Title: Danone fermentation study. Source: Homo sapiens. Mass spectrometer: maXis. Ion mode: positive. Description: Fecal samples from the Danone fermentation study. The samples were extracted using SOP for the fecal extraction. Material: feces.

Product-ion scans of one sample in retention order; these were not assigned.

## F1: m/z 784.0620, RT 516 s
peak 784.0652 I=9999
peak 117.0890 I=6464
peak 260.2348 I=5678
peak 175.1326 I=5073
peak 588.5302 I=4604
peak 781.5724 I=4116
peak 365.1375 I=3664
peak 244.1623 I=2744
peak 505.3364 I=2519
peak 243.2122 I=2462

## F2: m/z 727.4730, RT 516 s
peak 727.4739 I=9999
peak 724.9973 I=3701
peak 725.4955 I=2759
peak 87.0427 I=2362
peak 725.5577 I=673
peak 117.0915 I=577
peak 233.1769 I=536
peak 115.0740 I=467
peak 337.1065 I=433
peak 81.0295 I=356

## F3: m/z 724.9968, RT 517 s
peak 724.9934 I=9999
peak 87.0426 I=9042
peak 175.1307 I=5004
peak 117.0896 I=3728
peak 722.5197 I=2593
peak 704.4681 I=2284
peak 115.0766 I=1988
peak 233.1771 I=1621
peak 337.1027 I=1573
peak 291.2183 I=1396

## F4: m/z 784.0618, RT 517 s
peak 784.0628 I=9999
peak 365.1383 I=7045
peak 781.5840 I=6152
peak 117.0904 I=4343
peak 260.2359 I=3791
peak 781.5359 I=3010
peak 505.3327 I=2895
peak 589.5384 I=2666
peak 175.1353 I=2438
peak 737.5081 I=2342

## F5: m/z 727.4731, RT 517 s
peak 727.4731 I=9999
peak 724.9976 I=3466
peak 725.4993 I=2802
peak 87.0428 I=2300
peak 337.1068 I=559
peak 175.1331 I=462
peak 117.0892 I=368
peak 200.1211 I=366
peak 258.1605 I=356
peak 229.1408 I=332

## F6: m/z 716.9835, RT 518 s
peak 87.0430 I=9999
peak 200.1224 I=3554
peak 203.1279 I=2169
peak 262.2477 I=1677
peak 713.5768 I=1369
peak 229.1477 I=1354
peak 261.1714 I=1261
peak 319.2134 I=1077
peak 337.1078 I=1077
peak 258.1642 I=1016

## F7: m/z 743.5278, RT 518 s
peak 743.5259 I=9999
peak 117.0904 I=7128
peak 679.4665 I=5156
peak 337.1016 I=3857
peak 563.3738 I=3518
peak 737.5058 I=3457
peak 331.2072 I=3332
peak 99.0790 I=3303
peak 305.8749 I=3117
peak 175.1324 I=3086

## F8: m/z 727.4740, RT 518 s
peak 727.4743 I=9999
peak 725.4968 I=3318
peak 724.9933 I=3203
peak 87.0428 I=1699
peak 175.1335 I=1036
peak 215.1443 I=630
peak 117.0897 I=613
peak 258.1624 I=613
peak 704.9661 I=532
peak 108.0831 I=516

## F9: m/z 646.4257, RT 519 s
peak 646.4261 I=9999
peak 337.1046 I=6298
peak 644.4538 I=2069
peak 99.0798 I=1782
peak 643.9534 I=1485
peak 477.3590 I=1096
peak 206.1418 I=1055
peak 643.4722 I=697
peak 478.3640 I=594
peak 157.1197 I=553

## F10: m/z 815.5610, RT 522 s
peak 815.5635 I=9999
peak 813.0864 I=2135
peak 813.5923 I=2073
peak 117.0917 I=722
peak 337.1077 I=633
peak 365.1375 I=535
peak 811.5740 I=400
peak 812.5737 I=390
peak 273.1875 I=374
peak 186.1263 I=353

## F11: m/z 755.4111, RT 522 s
peak 337.1035 I=9999
peak 338.1069 I=1661
peak 753.5374 I=586
peak 233.1715 I=410
peak 339.1064 I=335
peak 87.0442 I=322
peak 99.0823 I=264
peak 753.4785 I=247
peak 457.3093 I=242
peak 259.1701 I=225

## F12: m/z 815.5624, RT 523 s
peak 815.5638 I=9999
peak 813.5878 I=3025
peak 813.0858 I=1219
peak 273.1852 I=513
peak 337.1013 I=430
peak 117.0897 I=404
peak 215.1423 I=257
peak 365.1404 I=253
peak 812.5740 I=253
peak 505.3851 I=245

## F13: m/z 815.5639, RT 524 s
peak 815.5612 I=9999
peak 813.5866 I=1373
peak 813.0852 I=1294
peak 117.0907 I=759
peak 175.1281 I=278
peak 505.3356 I=255
peak 811.5810 I=199
peak 812.6032 I=197
peak 563.3950 I=177
peak 186.1223 I=174

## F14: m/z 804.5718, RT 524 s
peak 117.0897 I=9999
peak 175.1309 I=3913
peak 273.1900 I=2729
peak 633.4489 I=2500
peak 640.5534 I=2484
peak 186.1239 I=2187
peak 233.1809 I=2088
peak 244.1628 I=2007
peak 211.0987 I=1924
peak 355.0269 I=1875

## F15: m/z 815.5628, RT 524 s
peak 815.5622 I=9999
peak 813.5891 I=2048
peak 813.0822 I=1836
peak 117.0882 I=519
peak 175.1313 I=341
peak 186.1239 I=306
peak 244.1694 I=237
peak 233.1746 I=229
peak 812.5661 I=204
peak 812.6115 I=171

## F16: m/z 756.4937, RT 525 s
peak 756.4949 I=9999
peak 337.1049 I=6811
peak 754.0177 I=2710
peak 754.5246 I=2411
peak 87.0417 I=1312
peak 338.1082 I=1225
peak 229.1427 I=534
peak 753.5427 I=528
peak 339.1113 I=522
peak 733.9932 I=460

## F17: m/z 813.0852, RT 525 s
peak 813.0854 I=9999
peak 117.0888 I=4497
peak 175.1313 I=2646
peak 810.6016 I=2025
peak 811.5798 I=1946
peak 186.1258 I=1722
peak 505.3542 I=1562
peak 389.2501 I=1451
peak 233.1740 I=1435
peak 809.5916 I=1356

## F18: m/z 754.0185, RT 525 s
peak 337.1062 I=9999
peak 754.0173 I=3506
peak 87.0432 I=2132
peak 338.1107 I=1495
peak 733.4934 I=1092
peak 751.5331 I=876
peak 145.0844 I=646
peak 750.5002 I=559
peak 752.0359 I=481
peak 417.2380 I=472

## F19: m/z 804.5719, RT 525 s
peak 117.0899 I=9999
peak 175.1316 I=9164
peak 273.1891 I=5400
peak 640.5529 I=4865
peak 186.1223 I=4848
peak 233.1723 I=4316
peak 244.1639 I=3308
peak 801.5366 I=3081
peak 81.0311 I=2376
peak 135.1016 I=2339

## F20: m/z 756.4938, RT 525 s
peak 756.4944 I=9999
peak 337.1037 I=6152
peak 754.5195 I=3669
peak 754.0135 I=3645
peak 87.0427 I=2123
peak 338.1075 I=887
peak 733.4895 I=738
peak 753.5382 I=318
peak 200.1215 I=280
peak 203.1262 I=278

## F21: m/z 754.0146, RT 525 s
peak 337.1026 I=9999
peak 754.0171 I=6723
peak 87.0425 I=5454
peak 751.5388 I=1871
peak 752.0456 I=1190
peak 733.4906 I=1161
peak 338.1084 I=1133
peak 229.1425 I=1111
peak 733.9937 I=1111
peak 117.0906 I=882

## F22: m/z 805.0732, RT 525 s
peak 117.0895 I=9999
peak 175.1322 I=4506
peak 244.1661 I=4428
peak 215.1455 I=4043
peak 186.1226 I=3940
peak 273.1863 I=2336
peak 233.1738 I=2182
peak 640.5481 I=2041
peak 101.0950 I=1887
peak 505.3347 I=1759

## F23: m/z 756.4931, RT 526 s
peak 756.4935 I=9999
peak 337.1045 I=5478
peak 754.5170 I=3344
peak 754.0156 I=3259
peak 87.0426 I=2125
peak 338.1071 I=893
peak 733.9888 I=429
peak 733.4915 I=425
peak 203.1272 I=365
peak 229.1393 I=336

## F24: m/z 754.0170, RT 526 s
peak 337.1051 I=9999
peak 754.0185 I=6215
peak 87.0422 I=4028
peak 338.1065 I=1997
peak 751.5469 I=1827
peak 752.0321 I=1002
peak 733.9888 I=906
peak 203.1283 I=743
peak 733.4932 I=723
peak 229.1414 I=579

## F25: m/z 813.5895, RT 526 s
peak 813.5885 I=9999
peak 117.0907 I=3979
peak 812.0849 I=2130
peak 273.1883 I=2032
peak 810.6055 I=1449
peak 447.2929 I=1427
peak 811.6058 I=1276
peak 175.1313 I=1200
peak 505.3302 I=1048
peak 115.0731 I=1037

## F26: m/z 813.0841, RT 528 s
peak 813.0840 I=9999
peak 117.0901 I=2378
peak 810.6193 I=1867
peak 175.1357 I=1694
peak 621.4161 I=1438
peak 505.3408 I=1427
peak 805.0691 I=1207
peak 447.3035 I=1183
peak 389.2489 I=1172
peak 737.4984 I=1125

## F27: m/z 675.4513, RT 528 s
peak 365.1352 I=9999
peak 675.4480 I=8720
peak 672.9731 I=3103
peak 337.1016 I=3015
peak 673.4587 I=1830
peak 366.1381 I=1376
peak 99.0791 I=867
peak 338.1099 I=676
peak 81.0290 I=668
peak 672.5070 I=644

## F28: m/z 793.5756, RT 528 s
peak 117.0900 I=9999
peak 233.1713 I=9740
peak 175.1324 I=8534
peak 204.1521 I=5341
peak 87.0422 I=4170
peak 108.0852 I=3940
peak 291.2126 I=3877
peak 789.5149 I=3354
peak 793.5854 I=3291
peak 115.0749 I=3127

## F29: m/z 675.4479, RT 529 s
peak 675.4476 I=9999
peak 365.1349 I=9086
peak 337.1057 I=3874
peak 673.4725 I=2988
peak 672.9641 I=1609
peak 206.1376 I=1329
peak 366.1405 I=1079
peak 157.1213 I=901
peak 672.4557 I=586
peak 81.0294 I=536

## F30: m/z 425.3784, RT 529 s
peak 119.0853 I=9999
peak 217.1949 I=9036
peak 411.3570 I=8431
peak 145.0970 I=7950
peak 121.1001 I=7228
peak 231.2171 I=6385
peak 233.1542 I=6385
peak 123.1143 I=6024
peak 180.9904 I=6024
peak 123.0406 I=5900

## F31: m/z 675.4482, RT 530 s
peak 365.1368 I=9999
peak 675.4551 I=8193
peak 337.1078 I=3117
peak 673.4690 I=2834
peak 672.9753 I=1109
peak 366.1364 I=1085
peak 672.5030 I=761
peak 99.0794 I=753
peak 671.5052 I=753
peak 338.1095 I=745

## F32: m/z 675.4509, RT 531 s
peak 365.1346 I=9999
peak 675.4496 I=6508
peak 337.1057 I=4401
peak 673.4657 I=2868
peak 672.9698 I=1398
peak 366.1377 I=1018
peak 99.0787 I=832
peak 338.1036 I=807
peak 672.5012 I=751
peak 411.3619 I=557

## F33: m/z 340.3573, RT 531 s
peak 340.3568 I=9999
peak 338.1075 I=4084
peak 163.0749 I=812
peak 338.3410 I=767
peak 321.3155 I=270
peak 88.0744 I=225
peak 125.0949 I=120
peak 172.1787 I=117
peak 143.9646 I=105
peak 251.2359 I=96

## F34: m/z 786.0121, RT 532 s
peak 786.0182 I=9999
peak 783.5468 I=2665
peak 365.1362 I=2435
peak 87.0417 I=1985
peak 762.5128 I=1591
peak 783.0359 I=1409
peak 784.0405 I=1371
peak 417.2472 I=681
peak 782.5724 I=652
peak 763.0093 I=585

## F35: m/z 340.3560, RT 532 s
peak 340.3565 I=9999
peak 338.1067 I=1703
peak 338.3429 I=459
peak 163.0751 I=441
peak 105.0402 I=70
peak 167.1422 I=69
peak 163.1432 I=66
peak 301.6753 I=63
peak 302.2623 I=63
peak 338.0445 I=63

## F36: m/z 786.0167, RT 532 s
peak 786.0200 I=9999
peak 783.0400 I=4483
peak 784.0443 I=3464
peak 783.5395 I=3300
peak 87.0431 I=1195
peak 763.0189 I=999
peak 763.5170 I=917
peak 762.5118 I=695
peak 365.1350 I=639
peak 473.3562 I=575

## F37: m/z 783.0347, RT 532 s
peak 783.0345 I=9999
peak 87.0424 I=7636
peak 762.5006 I=2350
peak 781.0655 I=2114
peak 779.5485 I=1968
peak 780.5679 I=1938
peak 780.6505 I=1424
peak 365.1368 I=1351
peak 763.0109 I=1278
peak 117.0895 I=1146

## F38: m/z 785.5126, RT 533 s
peak 785.5135 I=9999
peak 783.5411 I=3711
peak 783.0345 I=3205
peak 87.0426 I=1022
peak 762.5145 I=925
peak 763.0101 I=524
peak 365.1333 I=430
peak 117.0893 I=421
peak 229.1422 I=330
peak 175.1310 I=303

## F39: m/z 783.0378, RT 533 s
peak 783.0355 I=9999
peak 87.0432 I=5863
peak 762.5192 I=4553
peak 780.5640 I=2895
peak 781.0557 I=2508
peak 117.0888 I=2000
peak 763.0179 I=1911
peak 779.5791 I=1672
peak 365.1355 I=1627
peak 763.5137 I=1433

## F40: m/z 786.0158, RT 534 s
peak 786.0173 I=9999
peak 783.0374 I=3854
peak 783.5398 I=3778
peak 87.0425 I=2152
peak 784.0439 I=1884
peak 762.5120 I=882
peak 203.1260 I=665
peak 763.0167 I=446
peak 200.1217 I=372
peak 229.1431 I=372

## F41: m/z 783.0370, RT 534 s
peak 783.0384 I=9999
peak 87.0427 I=5878
peak 780.5630 I=2169
peak 762.5128 I=2031
peak 203.1266 I=1506
peak 781.0487 I=1498
peak 763.0201 I=757
peak 417.2457 I=680
peak 779.5159 I=671
peak 81.0328 I=628

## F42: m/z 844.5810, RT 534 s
peak 844.5806 I=9999
peak 842.6046 I=2180
peak 842.1032 I=1961
peak 117.0895 I=822
peak 841.6108 I=455
peak 841.8907 I=335
peak 834.1002 I=293
peak 531.3732 I=289
peak 841.2158 I=272
peak 99.0760 I=261

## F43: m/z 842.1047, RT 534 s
peak 842.1028 I=9999
peak 117.0897 I=3206
peak 175.1340 I=2991
peak 365.1337 I=2558
peak 244.1646 I=1445
peak 839.5945 I=1329
peak 839.5609 I=1179
peak 839.9070 I=1163
peak 679.4664 I=1097
peak 186.1252 I=1080

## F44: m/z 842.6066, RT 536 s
peak 842.6056 I=9999
peak 117.0898 I=5696
peak 233.1784 I=2848
peak 175.1319 I=2008
peak 215.1447 I=1870
peak 840.1329 I=1596
peak 186.1232 I=1561
peak 563.3926 I=1492
peak 244.1742 I=1441
peak 679.4533 I=1356

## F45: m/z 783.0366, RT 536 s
peak 783.0349 I=9999
peak 87.0423 I=6425
peak 762.5132 I=2898
peak 780.5569 I=2624
peak 763.0181 I=2292
peak 203.1284 I=1936
peak 779.5181 I=1793
peak 229.1429 I=1401
peak 781.0578 I=1258
peak 763.5227 I=1199

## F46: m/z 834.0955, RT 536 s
peak 117.0901 I=9999
peak 175.1323 I=8808
peak 233.1746 I=7123
peak 215.1449 I=5419
peak 244.1673 I=5000
peak 273.1876 I=3828
peak 652.6068 I=2583
peak 115.0734 I=2490
peak 99.0802 I=1886
peak 328.7547 I=1758

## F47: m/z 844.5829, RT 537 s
peak 844.5833 I=9999
peak 842.1055 I=1628
peak 842.6086 I=1561
peak 841.5815 I=310
peak 117.0880 I=262
peak 389.2513 I=192
peak 175.1308 I=184
peak 186.1272 I=176
peak 505.3416 I=176
peak 447.2806 I=146

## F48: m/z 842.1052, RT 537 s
peak 842.1022 I=9999
peak 117.0894 I=2123
peak 175.1333 I=1687
peak 839.6202 I=1389
peak 244.1687 I=1190
peak 563.3673 I=1161
peak 679.4609 I=1091
peak 115.0728 I=1061
peak 81.0306 I=992
peak 389.2473 I=962

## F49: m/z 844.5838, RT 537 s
peak 844.5836 I=9999
peak 842.6064 I=2262
peak 842.1072 I=1705
peak 117.0903 I=537
peak 841.5958 I=311
peak 505.3341 I=245
peak 175.1360 I=239
peak 81.0292 I=233
peak 842.5300 I=195
peak 563.3799 I=176

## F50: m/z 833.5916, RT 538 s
peak 117.0899 I=9999
peak 175.1314 I=6952
peak 215.1428 I=6313
peak 273.1877 I=3264
peak 233.1754 I=3047
peak 101.0942 I=2590
peak 186.1240 I=2455
peak 244.1636 I=1986
peak 302.2070 I=1941
peak 621.4122 I=1792

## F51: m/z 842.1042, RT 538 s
peak 842.1055 I=9999
peak 175.1330 I=1828
peak 117.0887 I=1798
peak 839.5705 I=1581
peak 291.2148 I=1488
peak 840.1525 I=1271
peak 505.3301 I=1260
peak 157.1200 I=992
peak 563.3849 I=971
peak 834.1022 I=940

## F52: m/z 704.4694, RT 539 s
peak 704.4732 I=9999
peak 365.1352 I=8246
peak 184.0727 I=4367
peak 701.9920 I=3208
peak 702.5042 I=2184
peak 99.0793 I=1511
peak 701.4885 I=1355
peak 366.1412 I=1207
peak 157.1215 I=1198
peak 206.1405 I=857

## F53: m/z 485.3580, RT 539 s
peak 485.3598 I=9999
peak 201.0892 I=4299
peak 483.3727 I=1708
peak 483.3306 I=1433
peak 483.2661 I=1097
peak 447.4295 I=1067
peak 482.2546 I=1067
peak 283.1093 I=975
peak 457.8008 I=915
peak 303.0964 I=884

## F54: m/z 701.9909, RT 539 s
peak 184.0735 I=9999
peak 365.1339 I=6396
peak 698.5596 I=4926
peak 699.9804 I=4099
peak 699.4963 I=4025
peak 698.9561 I=3916
peak 701.9883 I=3603
peak 698.4813 I=2702
peak 700.4858 I=2242
peak 337.1029 I=1562

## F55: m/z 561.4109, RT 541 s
peak 310.3102 I=9999
peak 282.2775 I=9389
peak 561.4113 I=5790
peak 299.3075 I=1639
peak 559.3851 I=1620
peak 327.3400 I=1549
peak 309.3246 I=1383
peak 281.2930 I=1232
peak 559.5180 I=1096
peak 311.3151 I=982

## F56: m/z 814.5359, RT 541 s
peak 814.5352 I=9999
peak 812.5575 I=3093
peak 812.0544 I=2812
peak 87.0426 I=2224
peak 811.6290 I=715
peak 812.6337 I=567
peak 229.1411 I=519
peak 792.0380 I=503
peak 652.5952 I=450
peak 792.5281 I=440

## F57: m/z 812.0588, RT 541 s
peak 87.0427 I=9999
peak 812.0522 I=9740
peak 791.5347 I=2802
peak 117.0910 I=2744
peak 809.5759 I=2585
peak 792.0304 I=2544
peak 810.0850 I=2325
peak 808.5802 I=2147
peak 258.1641 I=1550
peak 365.1303 I=1391

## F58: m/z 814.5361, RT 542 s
peak 814.5363 I=9999
peak 812.5570 I=2927
peak 812.0563 I=2641
peak 87.0419 I=1941
peak 791.5333 I=1034
peak 792.0346 I=774
peak 117.0885 I=495
peak 811.6128 I=418
peak 792.5375 I=405
peak 258.1618 I=312

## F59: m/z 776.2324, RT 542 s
peak 299.0604 I=9999
peak 355.0696 I=9857
peak 371.0993 I=9066
peak 359.0288 I=5781
peak 223.0626 I=5078
peak 445.1181 I=4567
peak 225.0404 I=4416
peak 356.0683 I=4360
peak 285.0075 I=4253
peak 372.1009 I=4189

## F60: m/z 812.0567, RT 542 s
peak 812.0569 I=9999
peak 87.0431 I=8178
peak 809.5773 I=3498
peak 791.5381 I=2646
peak 810.0790 I=2394
peak 792.0375 I=1383
peak 117.0931 I=1290
peak 203.1268 I=1277
peak 81.0268 I=1263
peak 365.1321 I=1064

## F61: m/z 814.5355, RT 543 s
peak 814.5347 I=9999
peak 812.5622 I=4306
peak 812.0627 I=2051
peak 87.0430 I=1736
peak 791.5303 I=797
peak 203.1256 I=458
peak 792.0359 I=447
peak 811.6196 I=377
peak 258.1577 I=269
peak 117.0892 I=252

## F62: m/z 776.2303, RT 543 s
peak 355.0678 I=9999
peak 371.1007 I=9901
peak 223.0646 I=7123
peak 299.0621 I=6904
peak 225.0409 I=6708
peak 285.0097 I=5849
peak 372.0989 I=5551
peak 773.5773 I=4938
peak 429.0854 I=4004
peak 356.0676 I=3833

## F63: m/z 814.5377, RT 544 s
peak 814.5367 I=9999
peak 812.5590 I=2964
peak 812.0585 I=2539
peak 87.0426 I=1634
peak 791.5383 I=922
peak 792.0341 I=637
peak 811.6334 I=632
peak 200.1230 I=385
peak 762.5250 I=333
peak 811.5858 I=275

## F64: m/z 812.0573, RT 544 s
peak 812.0569 I=9999
peak 87.0426 I=5449
peak 791.5358 I=3867
peak 809.5790 I=3020
peak 792.0324 I=2352
peak 810.0840 I=1589
peak 117.0903 I=1581
peak 792.5328 I=1053
peak 793.0380 I=997
peak 337.1086 I=734

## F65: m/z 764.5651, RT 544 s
peak 764.5580 I=9999
peak 762.8761 I=1642
peak 762.5342 I=1272
peak 101.0691 I=890
peak 762.2018 I=866
peak 87.0438 I=678
peak 761.5591 I=624
peak 117.0908 I=515
peak 81.0312 I=496
peak 337.1068 I=436

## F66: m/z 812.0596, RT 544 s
peak 812.0600 I=9999
peak 87.0425 I=5504
peak 809.5809 I=3724
peak 791.5369 I=2586
peak 792.0383 I=1809
peak 810.0789 I=1679
peak 203.1251 I=919
peak 258.1607 I=825
peak 778.6229 I=719
peak 117.0929 I=677

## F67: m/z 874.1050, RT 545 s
peak 874.1065 I=9999
peak 871.1226 I=1896
peak 871.6214 I=1717
peak 117.0878 I=990
peak 872.1147 I=973
peak 872.5854 I=889
peak 870.6180 I=789
peak 716.6400 I=436
peak 175.1351 I=408
peak 234.1777 I=347

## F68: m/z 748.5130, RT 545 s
peak 748.5167 I=9999
peak 745.5146 I=5849
peak 745.1865 I=5278
peak 745.8533 I=2793
peak 744.8441 I=2724
peak 746.5339 I=2656
peak 746.0342 I=1721
peak 263.2567 I=1345
peak 157.1209 I=1323
peak 117.0893 I=1266

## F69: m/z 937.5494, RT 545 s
peak 937.5496 I=9999
peak 935.5414 I=2929
peak 337.1013 I=698
peak 807.4193 I=698
peak 779.4211 I=611
peak 397.2730 I=598
peak 767.5967 I=573
peak 935.6033 I=561
peak 155.1771 I=524
peak 881.4939 I=499

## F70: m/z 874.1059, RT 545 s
peak 874.1060 I=9999
peak 871.6293 I=2953
peak 871.1287 I=1989
peak 872.1263 I=1339
peak 872.5900 I=1224
peak 870.6240 I=571
peak 186.1241 I=496
peak 117.0887 I=390
peak 99.0783 I=281
peak 233.1769 I=272

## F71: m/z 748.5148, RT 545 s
peak 748.5139 I=9999
peak 745.1783 I=3720
peak 745.5121 I=3515
peak 746.0323 I=2707
peak 744.8405 I=2263
peak 746.5430 I=2180
peak 87.0432 I=1678
peak 175.1291 I=1410
peak 117.0882 I=1363
peak 157.1211 I=1345

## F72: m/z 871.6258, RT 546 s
peak 871.6280 I=9999
peak 869.6199 I=4915
peak 233.1764 I=4143
peak 868.6471 I=3657
peak 175.1334 I=3457
peak 117.0927 I=3342
peak 737.4976 I=3114
peak 870.1106 I=2857
peak 87.0416 I=2570
peak 869.1570 I=2399

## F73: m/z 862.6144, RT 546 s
peak 117.0907 I=9999
peak 175.1332 I=6030
peak 302.2065 I=5546
peak 233.1761 I=4253
peak 273.1856 I=4084
peak 337.1013 I=3493
peak 244.1644 I=3296
peak 81.0294 I=3015
peak 407.2989 I=2676
peak 215.1454 I=2649

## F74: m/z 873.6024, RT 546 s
peak 873.6044 I=9999
peak 871.6326 I=1764
peak 871.1241 I=1055
peak 175.1319 I=394
peak 117.0904 I=294
peak 870.6326 I=259
peak 331.2246 I=242
peak 679.4526 I=215
peak 869.6405 I=215
peak 255.1593 I=209

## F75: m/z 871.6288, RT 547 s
peak 871.6255 I=9999
peak 175.1318 I=5000
peak 157.1182 I=3353
peak 621.4146 I=3012
peak 563.3757 I=2954
peak 117.0876 I=2699
peak 87.0427 I=2613
peak 233.1768 I=2557
peak 868.6488 I=2245
peak 679.4724 I=2217

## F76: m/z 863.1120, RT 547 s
peak 117.0901 I=9999
peak 233.1763 I=5781
peak 175.1336 I=5410
peak 215.1443 I=5356
peak 186.1228 I=4746
peak 273.1884 I=3486
peak 244.1694 I=2942
peak 861.6005 I=2466
peak 447.2940 I=1955
peak 302.2074 I=1921

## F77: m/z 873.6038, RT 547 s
peak 873.6059 I=9999
peak 871.6255 I=1667
peak 871.1349 I=1467
peak 117.0881 I=423
peak 870.1305 I=331
peak 505.3443 I=275
peak 870.6296 I=261
peak 563.3781 I=217
peak 337.0998 I=213
peak 869.6587 I=203

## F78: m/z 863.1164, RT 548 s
peak 117.0893 I=9999
peak 175.1321 I=4018
peak 186.1244 I=3452
peak 233.1760 I=2462
peak 215.1446 I=2385
peak 157.1050 I=1666
peak 99.0799 I=1471
peak 101.0956 I=1296
peak 505.3336 I=1220
peak 244.1629 I=1187

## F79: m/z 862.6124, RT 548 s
peak 117.0897 I=9999
peak 244.1661 I=5869
peak 175.1316 I=5849
peak 273.1887 I=3471
peak 233.1739 I=2905
peak 302.2091 I=2617
peak 215.1446 I=2291
peak 331.2325 I=2176
peak 186.1230 I=1850
peak 176.1356 I=1400

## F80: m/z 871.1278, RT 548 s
peak 871.1266 I=9999
peak 117.0897 I=3933
peak 868.6200 I=2467
peak 869.6212 I=1526
peak 679.4567 I=1501
peak 563.3755 I=1454
peak 175.1321 I=1216
peak 621.4152 I=1073
peak 505.3241 I=1061
peak 795.5574 I=1013

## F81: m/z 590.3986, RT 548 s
peak 587.5465 I=9999
peak 588.5519 I=5009
peak 590.4029 I=2724
peak 310.3095 I=785
peak 588.3941 I=586
peak 588.4636 I=369
peak 175.1288 I=247
peak 233.1755 I=232
peak 117.0893 I=221

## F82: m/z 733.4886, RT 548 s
peak 733.4910 I=9999
peak 731.5203 I=3315
peak 731.0112 I=2583
peak 157.1205 I=2040
peak 99.0796 I=1042
peak 87.0426 I=931
peak 710.4897 I=798
peak 81.0291 I=787
peak 730.5228 I=776
peak 447.2874 I=732

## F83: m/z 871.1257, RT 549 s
peak 871.1260 I=9999
peak 117.0891 I=1686
peak 175.1334 I=1532
peak 868.6426 I=1219
peak 233.1753 I=1143
peak 869.1377 I=932
peak 867.5960 I=868
peak 863.0990 I=779
peak 115.0744 I=773
peak 313.1988 I=754

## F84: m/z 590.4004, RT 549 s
peak 587.5475 I=9999
peak 590.4006 I=4794
peak 588.5525 I=4641
peak 310.3128 I=890
peak 186.1250 I=545
peak 117.0908 I=531
peak 233.1739 I=522
peak 447.2860 I=368
peak 331.2122 I=327
peak 587.4629 I=313

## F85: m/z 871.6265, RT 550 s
peak 871.6307 I=9999
peak 869.6553 I=1597
peak 273.1888 I=1463
peak 175.1319 I=1414
peak 117.0891 I=1353
peak 870.1130 I=1322
peak 244.1647 I=1273
peak 679.4669 I=1206
peak 868.6547 I=967
peak 869.1635 I=937

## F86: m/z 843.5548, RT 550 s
peak 843.5571 I=9999
peak 841.5823 I=3569
peak 841.0825 I=3112
peak 87.0433 I=2193
peak 821.0565 I=1382
peak 820.5567 I=1086
peak 841.9048 I=871
peak 841.2359 I=715
peak 841.5162 I=581
peak 337.1044 I=452

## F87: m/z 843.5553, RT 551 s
peak 843.5565 I=9999
peak 841.0777 I=3147
peak 841.5779 I=2666
peak 87.0426 I=2221
peak 820.5530 I=913
peak 821.5587 I=909
peak 821.0632 I=597
peak 203.1253 I=385
peak 841.2317 I=351
peak 341.1953 I=299

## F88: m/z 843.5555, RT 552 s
peak 843.5562 I=9999
peak 841.5787 I=3474
peak 841.0791 I=3171
peak 87.0425 I=1592
peak 820.5637 I=766
peak 821.0546 I=656
peak 203.1264 I=426
peak 841.2191 I=306
peak 229.1406 I=303
peak 821.5544 I=285

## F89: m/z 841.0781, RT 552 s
peak 841.0815 I=9999
peak 87.0424 I=7109
peak 820.5509 I=2868
peak 839.1094 I=2685
peak 821.0513 I=2553
peak 838.6037 I=2478
peak 203.1306 I=1880
peak 821.5608 I=1185
peak 145.0872 I=1098
peak 258.1574 I=1054

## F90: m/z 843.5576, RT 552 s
peak 843.5565 I=9999
peak 841.5763 I=4133
peak 841.0795 I=3654
peak 87.0424 I=1052
peak 821.0551 I=528
peak 820.5512 I=518
peak 841.9080 I=435
peak 821.5536 I=381
peak 840.9105 I=372
peak 841.2382 I=345

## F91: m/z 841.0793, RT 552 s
peak 841.0789 I=9999
peak 87.0427 I=6596
peak 820.5554 I=4353
peak 821.0568 I=2802
peak 839.1146 I=2457
peak 203.1265 I=1968
peak 838.6003 I=1640
peak 797.5524 I=1263
peak 821.5568 I=1152
peak 791.5361 I=917

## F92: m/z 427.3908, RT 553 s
peak 111.1172 I=9999
peak 427.3923 I=8813
peak 165.0922 I=6317
peak 81.0682 I=6183
peak 425.2898 I=5920
peak 133.0998 I=4473
peak 143.0833 I=4473
peak 425.2084 I=4473
peak 173.1015 I=4342
peak 151.1470 I=3947

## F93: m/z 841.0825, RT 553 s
peak 841.0773 I=9999
peak 87.0425 I=4772
peak 821.0475 I=2832
peak 203.1280 I=1565
peak 820.5527 I=1549
peak 838.6159 I=1267
peak 821.5554 I=1236
peak 791.5331 I=1064
peak 117.0919 I=939
peak 707.4543 I=782

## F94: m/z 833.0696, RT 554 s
peak 87.0427 I=9999
peak 117.0891 I=2815
peak 200.1194 I=2162
peak 203.1278 I=1781
peak 229.1402 I=1758
peak 258.1599 I=1366
peak 81.0277 I=1188
peak 316.2037 I=1140
peak 101.0946 I=1069
peak 287.1830 I=1033

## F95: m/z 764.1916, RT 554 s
peak 764.1939 I=9999
peak 762.5247 I=2588
peak 87.0428 I=2340
peak 101.0704 I=1375
peak 117.0891 I=1187
peak 761.5502 I=991
peak 115.0752 I=982
peak 157.1203 I=931
peak 761.8608 I=931
peak 679.4568 I=837

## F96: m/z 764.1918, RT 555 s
peak 764.1920 I=9999
peak 762.5280 I=4415
peak 761.5723 I=1343
peak 157.1206 I=1334
peak 761.8605 I=1319
peak 117.0886 I=1149
peak 101.0695 I=1100
peak 307.2626 I=1100
peak 233.1692 I=1076
peak 438.2871 I=1068

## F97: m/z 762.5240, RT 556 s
peak 760.0364 I=9999
peak 760.5435 I=8201
peak 101.0706 I=7065
peak 87.0414 I=7032
peak 307.2628 I=6057
peak 81.0310 I=4794
peak 447.2919 I=4794
peak 371.2404 I=4604
peak 525.3493 I=4290
peak 117.0900 I=3532

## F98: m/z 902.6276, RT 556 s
peak 902.6232 I=9999
peak 899.6761 I=2146
peak 900.6637 I=1617
peak 899.6241 I=1578
peak 900.1561 I=1356
peak 899.9467 I=1119
peak 117.0891 I=1004
peak 587.5491 I=835
peak 87.0410 I=697
peak 898.6765 I=513

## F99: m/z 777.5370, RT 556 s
peak 777.5349 I=9999
peak 775.5549 I=1981
peak 775.0568 I=1675
peak 117.0885 I=1572
peak 233.1739 I=1423
peak 200.1290 I=1036
peak 325.2235 I=923
peak 195.1496 I=843
peak 447.2978 I=831
peak 177.1219 I=729

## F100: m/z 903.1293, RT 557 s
peak 903.1253 I=9999
peak 900.1464 I=3291
peak 900.6512 I=2170
peak 901.1492 I=1380
peak 117.0905 I=903
peak 899.6888 I=759
peak 899.6233 I=700
peak 175.1319 I=509
peak 99.0783 I=398
peak 87.0433 I=377

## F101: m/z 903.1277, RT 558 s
peak 903.1260 I=9999
peak 900.6428 I=1907
peak 901.6075 I=1728
peak 900.1464 I=1684
peak 117.0877 I=746
peak 901.1543 I=732
peak 899.6784 I=589
peak 175.1293 I=338
peak 900.5546 I=279
peak 389.2577 I=251

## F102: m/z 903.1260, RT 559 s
peak 903.1265 I=9999
peak 900.6503 I=2209
peak 900.1442 I=2055
peak 901.6177 I=1748
peak 901.1466 I=1339
peak 117.0910 I=489
peak 899.6670 I=472
peak 233.1724 I=443
peak 175.1308 I=323
peak 899.9474 I=299

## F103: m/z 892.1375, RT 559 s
peak 117.0888 I=9999
peak 889.6644 I=7924
peak 175.1300 I=4902
peak 233.1732 I=4453
peak 87.0424 I=4372
peak 215.1445 I=3278
peak 244.1675 I=2973
peak 273.1873 I=2959
peak 99.0806 I=1832
peak 302.2105 I=1688

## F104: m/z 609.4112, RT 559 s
peak 609.4108 I=9999
peak 81.0307 I=1142
peak 607.4261 I=817
peak 247.8285 I=785
peak 117.0907 I=733
peak 186.1238 I=681
peak 423.3582 I=681
peak 215.1459 I=586
peak 99.0796 I=576
peak 302.2040 I=566

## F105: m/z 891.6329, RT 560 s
peak 117.0899 I=9999
peak 889.6576 I=9198
peak 273.1872 I=6430
peak 175.1334 I=5771
peak 233.1760 I=5424
peak 186.1230 I=4213
peak 215.1443 I=4187
peak 244.1644 I=3569
peak 302.2110 I=3530
peak 291.2161 I=3003

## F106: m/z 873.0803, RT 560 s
peak 873.0787 I=9999
peak 870.1022 I=3616
peak 870.5992 I=3567
peak 871.1057 I=3350
peak 87.0425 I=2877
peak 710.6592 I=2082
peak 711.6688 I=1336
peak 692.6585 I=1294
peak 849.5761 I=1239
peak 117.0911 I=1102

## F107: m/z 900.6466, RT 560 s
peak 900.6525 I=9999
peak 117.0893 I=3669
peak 897.6732 I=3444
peak 898.1652 I=2147
peak 899.1386 I=1907
peak 898.6686 I=1699
peak 175.1327 I=1634
peak 233.1750 I=1474
peak 896.7153 I=1315
peak 737.5002 I=1282

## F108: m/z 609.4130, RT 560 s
peak 609.4155 I=9999
peak 117.0889 I=1413
peak 607.4939 I=1304
peak 186.1248 I=1067
peak 81.0274 I=921
peak 233.1729 I=830
peak 175.1328 I=748
peak 87.0438 I=702
peak 227.1973 I=702
peak 291.2120 I=638

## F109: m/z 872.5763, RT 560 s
peak 872.5783 I=9999
peak 870.0992 I=4226
peak 870.6013 I=4135
peak 87.0421 I=1966
peak 710.6703 I=1606
peak 711.6616 I=988
peak 117.0891 I=858
peak 849.5709 I=832
peak 692.6552 I=768
peak 280.2632 I=523

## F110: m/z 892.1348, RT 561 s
peak 117.0902 I=9999
peak 175.1333 I=7709
peak 889.6556 I=7607
peak 215.1432 I=3960
peak 186.1221 I=3591
peak 233.1747 I=3525
peak 87.0427 I=2710
peak 273.1845 I=2632
peak 115.0741 I=2013
peak 505.3396 I=1974

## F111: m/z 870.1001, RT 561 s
peak 870.1019 I=9999
peak 87.0428 I=5854
peak 710.6646 I=4301
peak 849.5733 I=4255
peak 693.6578 I=2966
peak 117.0895 I=2391
peak 867.6409 I=2220
peak 203.1241 I=1802
peak 280.2671 I=1754
peak 262.2498 I=1693

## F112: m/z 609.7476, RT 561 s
peak 609.7469 I=9999
peak 607.4418 I=742
peak 244.1687 I=555
peak 99.0789 I=532
peak 411.3715 I=517
peak 117.0898 I=502
peak 588.8595 I=405
peak 608.0969 I=405
peak 247.8273 I=397
peak 365.1444 I=382

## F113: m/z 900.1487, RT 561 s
peak 900.1486 I=9999
peak 117.0908 I=2167
peak 897.6650 I=1811
peak 737.4967 I=1285
peak 244.1623 I=1236
peak 895.7048 I=1236
peak 186.1236 I=1211
peak 892.1238 I=1187
peak 896.6944 I=1163
peak 302.2121 I=1041

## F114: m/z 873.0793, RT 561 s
peak 873.0812 I=9999
peak 870.6025 I=3424
peak 870.1008 I=3216
peak 871.1044 I=1603
peak 710.6653 I=1347
peak 87.0425 I=1229
peak 850.0737 I=803
peak 175.1305 I=494
peak 849.5828 I=481
peak 711.6766 I=461

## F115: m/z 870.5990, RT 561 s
peak 870.6006 I=9999
peak 87.0433 I=7304
peak 850.0791 I=3310
peak 710.6614 I=2491
peak 849.5652 I=2147
peak 711.6691 I=2049
peak 692.6526 I=2027
peak 868.6301 I=1586
peak 850.5726 I=1521
peak 867.6202 I=1521

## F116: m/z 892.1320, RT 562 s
peak 117.0889 I=9999
peak 175.1323 I=9535
peak 889.6638 I=6230
peak 186.1235 I=5966
peak 233.1742 I=5439
peak 273.1863 I=5390
peak 244.1658 I=4082
peak 215.1430 I=3652
peak 505.3309 I=3305
peak 447.2891 I=3125

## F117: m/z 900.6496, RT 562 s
peak 900.6495 I=9999
peak 117.0895 I=1936
peak 175.1331 I=1585
peak 233.1720 I=1390
peak 81.0302 I=1369
peak 795.5402 I=1369
peak 447.2910 I=1256
peak 563.3748 I=1205
peak 897.6693 I=1123
peak 854.5817 I=1040

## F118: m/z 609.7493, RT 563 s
peak 609.7476 I=9999
peak 411.3704 I=649
peak 244.1662 I=610
peak 267.1811 I=584
peak 117.0898 I=506
peak 85.1029 I=480
peak 607.7294 I=376
peak 87.0412 I=357
peak 186.1263 I=357
peak 308.2901 I=344
